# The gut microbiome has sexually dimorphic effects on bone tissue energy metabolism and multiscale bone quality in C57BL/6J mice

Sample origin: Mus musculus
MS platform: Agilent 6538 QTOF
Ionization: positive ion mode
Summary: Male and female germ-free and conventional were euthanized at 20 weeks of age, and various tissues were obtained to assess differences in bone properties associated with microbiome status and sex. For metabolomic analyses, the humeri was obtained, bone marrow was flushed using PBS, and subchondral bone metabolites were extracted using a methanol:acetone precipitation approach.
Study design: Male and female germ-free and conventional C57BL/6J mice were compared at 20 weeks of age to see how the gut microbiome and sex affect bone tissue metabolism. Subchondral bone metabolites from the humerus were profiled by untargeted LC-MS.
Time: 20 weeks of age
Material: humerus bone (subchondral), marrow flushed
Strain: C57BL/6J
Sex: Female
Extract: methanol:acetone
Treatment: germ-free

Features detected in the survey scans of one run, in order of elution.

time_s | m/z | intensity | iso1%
1109 | 149.935 | 1.2e3 | -
1110 | 142.974 | 4.6e3 | -
1110 | 234.902 | 2.2e3 | -
1112 | 204.889 | 2.0e3 | -
1112 | 301.134 | 1.8e3 | -
1112 | 215.119 | 1.7e3 | -
1113 | 134.891 | 6.7e3 | -
1113 | 285.276 | 3.0e3 | -
1113 | 177.955 | 1.8e3 | -
1113 | 110.067 | 1.2e3 | -
1114 | 111.943 | 2.4e3 | -
1114 | 124.012 | 2.2e3 | -
1114 | 231.905 | 1.8e3 | -
1116 | 168.951 | 3.1e3 | -
1116 | 138.097 | 2.7e3 | -
1116 | 137.106 | 1.2e3 | -
1117 | 133.924 | 3.0e3 | -
1117 | 176.986 | 2.1e3 | -
1117 | 282.856 | 1.4e3 | -
1120 | 126.997 | 1.8e3 | -
1121 | 285.271 | 2.6e3 | -
1123 | 128.948 | 2.8e3 | -
1124 | 158.972 | 3.6e3 | -
1124 | 110.970 | 1.8e3 | -
1124 | 270.912 | 1.8e3 | -
1124 | 111.011 | 1.6e3 | -
1124 | 242.873 | 1.1e3 | -
1125 | 198.909 | 2.0e3 | -
1125 | 243.936 | 1.6e3 | -
1127 | 158.946 | 1.9e3 | -
1127 | 150.933 | 1.7e3 | -
1128 | 123.962 | 8.0e3 | -
1128 | 192.937 | 6.1e3 | -
1128 | 158.959 | 1.7e3 | -
1129 | 122.946 | 5.8e3 | -
1129 | 236.851 | 2.7e3 | -
1129 | 1221.975 | 2.4e3 | -
1129 | 132.063 | 2.1e3 | -
1129 | 150.908 | 1.5e3 | -
1131 | 285.276 | 2.3e3 | -
